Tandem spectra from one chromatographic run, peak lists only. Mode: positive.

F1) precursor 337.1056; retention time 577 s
M/Z;rel. int.
159.0535;53
224.1308;70
277.0313;67
277.1383;109
277.8659;109
319.2404;53
330.2598;61
337.1028;999

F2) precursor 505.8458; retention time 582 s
M/Z;rel. int.
135.0981;104
170.9940;87
182.1299;97
186.9516;157
205.1939;97
210.1137;87
264.2200;97
264.2654;425
282.2829;164
337.7860;122
340.2025;104
343.7977;146
354.2154;104
363.2857;132
422.7816;94
448.3427;115
497.3233;125
505.8387;999

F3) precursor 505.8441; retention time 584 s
M/Z;rel. int.
82.0636;54
86.0318;58
159.0150;50
192.0607;52
201.0065;66
228.0245;54
264.2683;178
282.2766;50
362.2685;66
366.3112;54
406.8129;50
419.2271;56
440.7100;56
448.3435;87
479.7130;50
497.3067;83
503.3005;81
505.8447;999

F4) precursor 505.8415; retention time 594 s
M/Z;rel. int.
85.0250;104
121.1018;104
127.0367;93
253.2779;145
261.2620;116
264.2705;369
265.2614;153
286.8998;119
326.3312;149
334.7931;112
339.0793;108
381.7587;194
392.2025;101
444.0079;108
448.3458;108
451.7122;104
504.3285;119
505.8424;999

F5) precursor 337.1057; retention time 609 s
M/Z;rel. int.
95.0858;685
250.2536;685
264.0367;657
294.3288;571
294.8247;314
296.0381;799
296.6746;742
313.2019;999
313.9109;314
314.9292;628
331.2152;742
335.2777;428

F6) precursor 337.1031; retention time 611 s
M/Z;rel. int.
103.0750;82
118.0887;105
193.0852;86
208.8659;98
223.1070;113
236.2429;66
270.8950;74
293.1173;55
301.9820;74
321.2384;101
331.2018;51
335.2539;82
337.1043;999

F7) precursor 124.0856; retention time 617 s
M/Z;rel. int.
108.0521;45
115.9640;52
124.0868;999

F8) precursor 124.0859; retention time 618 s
M/Z;rel. int.
84.0580;63
85.0051;85
102.9468;34
107.0598;44
124.0843;999

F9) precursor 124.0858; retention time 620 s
M/Z;rel. int.
84.0447;64
84.9600;35
116.9641;31
124.0856;999

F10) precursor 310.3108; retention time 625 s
M/Z;rel. int.
81.0683;999
93.0482;490
95.0858;353
97.0990;451
114.0916;451
121.1002;529
123.1190;666
125.1287;666
128.1033;548
149.1306;509
153.1251;353
268.2971;451
270.2814;666
273.8796;784
275.2643;509
283.1403;451
293.2778;960
294.2734;372

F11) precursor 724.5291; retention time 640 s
M/Z;rel. int.
95.0475;103
119.0845;100
121.0999;111
184.0708;368
185.0752;118
203.1839;182
279.2704;190
337.2693;218
339.2901;184
361.2738;678
362.2810;167
364.2628;496
392.2684;94
484.2787;139
583.5098;366
584.5060;193
587.5542;101
724.5348;999

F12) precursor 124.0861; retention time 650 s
M/Z;rel. int.
107.0566;28
124.0856;999

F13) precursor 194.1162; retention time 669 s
M/Z;rel. int.
135.0431;167
136.0814;107
153.0822;103
165.0752;51
170.9812;111
194.1162;999

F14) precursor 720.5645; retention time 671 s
M/Z;rel. int.
86.0963;26
124.9962;36
184.0725;999
185.0747;46
361.2750;77
364.2606;20
583.5024;20
717.5563;20
718.4536;23
718.5724;226
720.5634;297

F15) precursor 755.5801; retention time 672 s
M/Z;rel. int.
124.9998;37
184.0729;999
185.0736;38
269.2291;36
337.2769;72
339.2869;131
340.2920;44
361.2726;138
362.2799;87
363.2867;35
392.2962;71
420.3279;49
611.5367;107
613.5536;170
614.5497;98
752.5562;185
753.5550;72
755.5688;153

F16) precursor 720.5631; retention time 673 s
M/Z;rel. int.
124.9986;34
184.0731;999
185.0765;70
361.2713;58
364.2641;28
583.5188;24
585.5248;21
717.5615;41
718.5726;114
720.5565;187

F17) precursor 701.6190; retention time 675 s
M/Z;rel. int.
184.0736;544
337.2753;425
338.2731;122
339.2905;726
340.2920;249
355.2986;116
364.2610;645
384.3271;842
385.3302;182
401.3547;415
559.5092;206
561.5220;350
562.5239;149
665.6021;653
666.5963;384
683.6066;407
684.6135;297
701.6224;999

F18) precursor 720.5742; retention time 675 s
M/Z;rel. int.
184.0729;999
185.0756;47
361.2646;46
384.3273;44
401.3535;51
701.6199;37
718.5720;91
720.5761;191

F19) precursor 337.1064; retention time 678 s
M/Z;rel. int.
81.0694;88
139.1038;46
153.1315;162
256.2322;60
277.0673;48
279.2975;54
297.3041;57
314.6995;83
337.1045;999

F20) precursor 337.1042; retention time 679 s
M/Z;rel. int.
83.0877;166
109.0990;144
111.1020;176
125.0999;112
129.0818;123
143.0929;107
162.1270;155
198.8781;171
223.2021;134
224.1236;150
237.2564;139
239.0638;112
296.3033;144
303.3072;112
308.8961;123
312.1555;134
321.3052;166
337.1046;999

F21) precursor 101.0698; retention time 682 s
M/Z;rel. int.
88.0211;101
97.5081;105
99.5292;166
101.0715;999

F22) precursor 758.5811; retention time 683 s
M/Z;rel. int.
104.1109;26
124.9979;30
184.0733;999
185.0763;62
337.2740;79
339.2912;131
420.3226;45
577.5258;37
613.5599;32
614.5565;119
615.5655;34
617.6016;30
619.5964;49
620.6165;31
754.5742;66
755.5760;91
756.5847;108
758.5739;237

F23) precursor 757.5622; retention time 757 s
M/Z;rel. int.
184.0728;999
185.0756;52

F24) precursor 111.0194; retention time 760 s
M/Z;rel. int.
88.0028;276
89.0008;186
97.0085;903
98.0068;43
106.0125;999
106.9357;109
107.0083;220
109.0184;50

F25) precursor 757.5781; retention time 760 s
M/Z;rel. int.
124.9988;25
184.0727;999
185.0763;51

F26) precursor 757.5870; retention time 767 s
M/Z;rel. int.
124.9991;27
184.0727;999
185.0760;45

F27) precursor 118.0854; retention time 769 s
M/Z;rel. int.
116.9665;27
117.9496;39
118.0841;999
118.1242;47

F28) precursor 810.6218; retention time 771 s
M/Z;rel. int.
124.9999;22
146.9842;25
184.0722;999
185.0769;51
207.9979;51
337.2727;80
361.2694;20
625.5205;27
667.6049;21
669.6129;26
808.5968;96

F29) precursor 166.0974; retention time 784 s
M/Z;rel. int.
84.0393;67
103.0498;73
109.0767;62
119.9607;76
124.0519;53
124.0831;325
125.0752;106
125.1057;53
126.1063;81
136.1004;76
149.0982;48
150.0650;70
151.0924;50
166.0995;999

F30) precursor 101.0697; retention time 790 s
M/Z;rel. int.
90.9921;99
101.0706;999

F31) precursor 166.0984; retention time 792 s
M/Z;rel. int.
80.0479;36
84.0680;39
85.0481;60
109.0971;39
123.0539;51
124.0867;186
125.0693;53
125.0879;75
148.0899;97
149.0691;106
166.0988;999

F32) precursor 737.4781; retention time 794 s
M/Z;rel. int.
124.9993;34
184.0731;999
185.0789;77
308.1498;82
438.2878;20
734.5742;525
735.5762;204
737.4762;696

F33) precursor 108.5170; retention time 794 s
M/Z;rel. int.
98.5103;999
108.5191;892

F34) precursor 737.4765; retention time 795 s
M/Z;rel. int.
124.9970;38
184.0321;22
184.0726;999
185.0762;73
251.0887;35
308.1486;67
550.4109;45
733.6070;23
734.5729;443
735.5768;212
737.4774;499

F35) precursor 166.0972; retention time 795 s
M/Z;rel. int.
110.0847;68
112.0696;28
120.0827;73
122.0586;80
123.0675;75
124.0864;218
125.0695;43
138.0750;70
139.0769;70
148.0155;45
148.0896;185
166.0989;999

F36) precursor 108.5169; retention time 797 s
M/Z;rel. int.
93.0408;999
97.9481;916

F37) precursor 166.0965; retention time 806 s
M/Z;rel. int.
95.0545;82
97.0648;107
121.9713;70
123.0776;82
124.0876;310
125.0727;294
126.0938;202
138.0993;57
148.0872;95
150.0784;70
166.0949;999

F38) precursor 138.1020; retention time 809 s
M/Z;rel. int.
123.0731;999

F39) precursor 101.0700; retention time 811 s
M/Z;rel. int.
85.0592;59
101.0706;999

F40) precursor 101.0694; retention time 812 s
M/Z;rel. int.
100.0749;148
100.9836;42
101.0485;55
101.0711;999

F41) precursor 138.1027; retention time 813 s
M/Z;rel. int.
97.0738;94
115.9624;64
120.0095;126
138.0999;999

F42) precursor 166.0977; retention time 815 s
M/Z;rel. int.
83.0593;84
108.0514;113
123.0792;102
124.0854;516
125.0808;138
126.0676;160
126.1037;76
127.0886;120
147.0827;62
149.0765;120
150.0680;69
166.0993;999

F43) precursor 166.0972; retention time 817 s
M/Z;rel. int.
112.0505;31
115.9624;40
123.0578;31
124.0845;402
125.0804;222
126.0757;26
148.0889;44
149.0820;48
166.0942;999

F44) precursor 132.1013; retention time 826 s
M/Z;rel. int.
86.0942;669
97.0095;241
100.0162;138
101.0147;161
109.0169;112
114.0449;116
122.9632;125
127.0241;98
132.1033;999

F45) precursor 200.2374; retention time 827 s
M/Z;rel. int.
85.0981;32
116.0726;73
142.0813;71
151.0779;78
159.9832;51
179.9743;37
184.0850;46
200.2364;999

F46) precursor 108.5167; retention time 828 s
M/Z;rel. int.
99.5113;999
108.5150;799

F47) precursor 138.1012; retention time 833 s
M/Z;rel. int.
98.0523;94
116.9671;58
120.0401;47
138.1011;999

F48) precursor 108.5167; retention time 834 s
M/Z;rel. int.
93.0674;713
99.5133;999

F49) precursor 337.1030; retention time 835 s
M/Z;rel. int.
137.0596;113
164.1477;89
175.1120;105
195.0634;77
205.0786;105
224.0933;53
224.1166;57
226.2526;101
237.1321;69
307.2720;44
335.2410;97
335.2992;69
337.1031;999

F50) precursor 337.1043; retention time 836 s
M/Z;rel. int.
83.0758;63
125.1368;61
168.1406;54
217.1432;29
264.1432;36
268.2810;45
278.1447;61
279.1580;45
281.1330;34
297.3163;43
301.0619;41
319.2928;52
320.2293;59
329.0408;27
334.0023;43
337.1072;999

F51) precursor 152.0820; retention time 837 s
M/Z;rel. int.
106.0556;78
109.0752;89
110.0787;168
111.0661;57
111.0914;86
123.0913;139
124.0621;107
125.0921;132
135.0582;93
135.0827;121
136.0863;50
152.0851;999

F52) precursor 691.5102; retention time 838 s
M/Z;rel. int.
137.0952;29
167.0843;21
184.0751;40
186.1256;24
298.1374;21
377.9812;20
465.1893;19
465.2357;25
467.2683;38
532.1663;46
577.3649;30
579.3845;114
580.3834;39
688.6427;22
688.6676;24
689.4984;345
689.7241;23
691.5127;999

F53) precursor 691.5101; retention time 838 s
M/Z;rel. int.
124.0847;33
175.1347;16
241.0700;29
291.2176;21
316.1579;18
414.2072;15
429.2909;18
467.2567;19
577.3712;43
577.5220;27
579.3931;39
678.5855;16
683.4214;15
687.9852;16
688.5079;22
689.3967;18
689.4935;195
691.5092;999

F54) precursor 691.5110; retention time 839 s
M/Z;rel. int.
151.0381;27
184.0747;18
197.0759;33
223.0627;22
234.8349;22
312.1855;23
355.1415;20
465.2263;20
467.2511;33
505.3097;20
539.4011;22
568.4244;18
577.3596;27
579.3857;43
662.5704;20
674.6876;24
689.5032;418
691.5118;999

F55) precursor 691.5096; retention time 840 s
M/Z;rel. int.
121.0617;21
124.0896;21
175.0389;22
215.1429;26
237.0954;19
280.2780;26
318.1366;19
467.2549;33
577.3771;83
578.3810;32
579.3511;27
579.3969;32
580.3802;24
688.5609;26
689.0790;32
689.4976;483
689.6839;30
691.5111;999

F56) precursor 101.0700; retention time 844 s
M/Z;rel. int.
98.0092;166
101.0696;999

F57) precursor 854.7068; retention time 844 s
M/Z;rel. int.
164.0066;20
184.0723;999
185.0757;67
850.6894;38
851.5956;20
851.6402;28
851.6869;35
852.6783;69
854.6956;209

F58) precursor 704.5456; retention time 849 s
M/Z;rel. int.
135.1181;110
286.1401;302
304.1598;148
305.1547;139
322.1621;425
323.1684;147
339.2896;983
340.2942;235
350.1591;398
364.2679;136
434.2895;251
462.2793;324
561.5237;174
562.5285;136
603.5425;100
701.6267;138
702.5416;465
704.5453;999

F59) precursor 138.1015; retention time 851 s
M/Z;rel. int.
97.0769;78
119.9470;82
135.9694;78
138.1003;999

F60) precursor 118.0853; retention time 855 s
M/Z;rel. int.
117.9819;59
118.0257;73
118.0657;156
118.0848;999
118.1241;66

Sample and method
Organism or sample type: Homo sapiens
Mass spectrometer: maXis
Sample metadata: blank or medium control
Study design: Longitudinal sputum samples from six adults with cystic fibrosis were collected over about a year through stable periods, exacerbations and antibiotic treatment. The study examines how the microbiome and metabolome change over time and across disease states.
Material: sputum
Clinical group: cystic fibrosis
Extract: ethyl acetate and methanol
Method: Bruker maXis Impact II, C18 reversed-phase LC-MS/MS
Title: Longitudinal CF Sputum Samples
